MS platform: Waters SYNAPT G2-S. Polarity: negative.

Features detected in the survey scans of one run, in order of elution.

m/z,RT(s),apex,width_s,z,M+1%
380.175,184,1.1e3,7,-,-
485.048,184,9.2e2,4,-,-
362.162,184,5.9e2,6,-,-
536.133,184,5.6e2,5,-,-
503.084,184,3.8e2,5,-,-
428.044,184,3.7e2,16,-,-
547.017,184,3.6e2,4,-,-
376.147,184,3.1e2,7,-,-
309.102,185,2.0e3,8,-,-
365.181,185,1.5e3,7,-,-
258.134,185,1.3e3,6,-,-
407.089,185,1.2e3,5,-,-
383.159,185,1.1e3,4,-,-
272.023,185,8.3e2,4,-,-
346.132,185,8.2e2,10,-,-
130.999,185,5.8e2,14,-,-
341.089,185,4.8e2,7,-,-
236.057,185,3.7e2,11,-,-
254.981,185,3.6e2,22,-,-
126.092,185,3.4e2,6,-,-
219.069,185,3.3e2,20,-,-
289.165,186,3.3e3,7,1,22
359.133,186,2.0e3,5,-,-
375.129,186,2.0e3,6,1,30
433.078,186,1.5e3,4,-,-
223.061,186,1.3e3,6,-,-
518.166,186,1.3e3,3,-,-
302.055,186,8.5e2,5,-,-
342.098,186,3.8e2,13,-,-
101.024,186,3.1e2,18,-,-
197.118,186,2.9e2,14,-,-
414.151,186,2.8e2,10,-,-
209.045,187,1.4e3,4,-,-
253.035,187,1.0e3,13,-,-
451.123,187,7.5e2,6,-,-
229.108,187,6.8e2,5,-,-
150.092,187,3.6e2,15,-,-
178.087,187,2.7e2,9,-,-
262.112,189,2.5e3,4,-,-
211.061,189,1.5e3,5,-,-
361.128,189,9.7e2,5,-,-
133.069,189,7.5e2,6,-,-
263.128,189,6.6e2,5,-,-
269.102,189,5.9e2,9,-,-
192.066,189,5.5e2,11,-,-
247.017,189,4.6e2,6,-,-
489.137,189,3.8e2,7,-,-
309.134,189,3.7e2,5,-,-
431.192,190,2.0e3,5,1,20
307.139,190,1.7e3,5,-,-
429.177,190,5.7e2,6,-,-
279.044,190,4.4e2,16,-,-
315.181,190,4.1e2,10,-,-
124.007,190,3.4e2,6,-,-
242.013,190,3.0e2,8,-,-
248.093,191,2.9e3,4,-,-
358.150,191,2.4e3,4,-,-
171.102,191,2.2e3,4,-,-
276.091,191,2.0e3,3,-,-
365.181,191,1.9e3,4,-,-
236.092,191,1.6e3,4,-,-
243.124,191,1.1e3,15,-,-
415.122,191,8.1e2,4,-,-
371.080,191,7.6e2,3,-,-
404.176,191,7.0e2,16,-,-
317.160,191,6.9e2,4,-,-
382.189,191,6.4e2,3,-,-
372.147,191,4.9e2,7,-,-
547.145,191,4.3e2,13,-,-
447.187,191,3.7e2,25,-,-
343.138,191,3.6e2,4,-,-
238.108,191,3.1e2,13,-,-
185.118,191,3.0e2,15,-,-
265.108,191,2.8e2,12,-,-
411.167,191,2.5e2,6,-,-
439.160,192,2.3e3,4,-,-
383.131,192,1.7e3,4,-,-
418.209,192,1.4e3,4,-,-
389.144,192,1.2e3,6,-,-
128.035,192,1.2e3,4,-,-
417.213,192,9.8e2,3,-,-
226.108,192,9.6e2,8,-,-
273.170,192,9.0e2,4,-,-
256.119,192,7.5e2,6,-,-
200.128,192,6.6e2,4,-,-
162.022,192,6.6e2,9,-,-
411.132,192,5.0e2,8,-,-
637.141,192,4.6e2,7,-,-
282.097,192,3.9e2,13,-,-
399.038,192,3.3e2,17,-,-
239.997,192,3.2e2,18,-,-
251.129,192,2.9e2,8,-,-
195.114,193,4.2e3,4,-,-
217.144,193,3.0e3,4,-,-
319.069,193,1.8e3,3,-,-
239.103,193,1.5e3,3,-,-
403.161,193,1.5e3,4,1,21
212.092,193,8.6e2,9,-,-
306.138,193,7.1e2,9,-,-
449.108,193,5.8e2,10,-,-
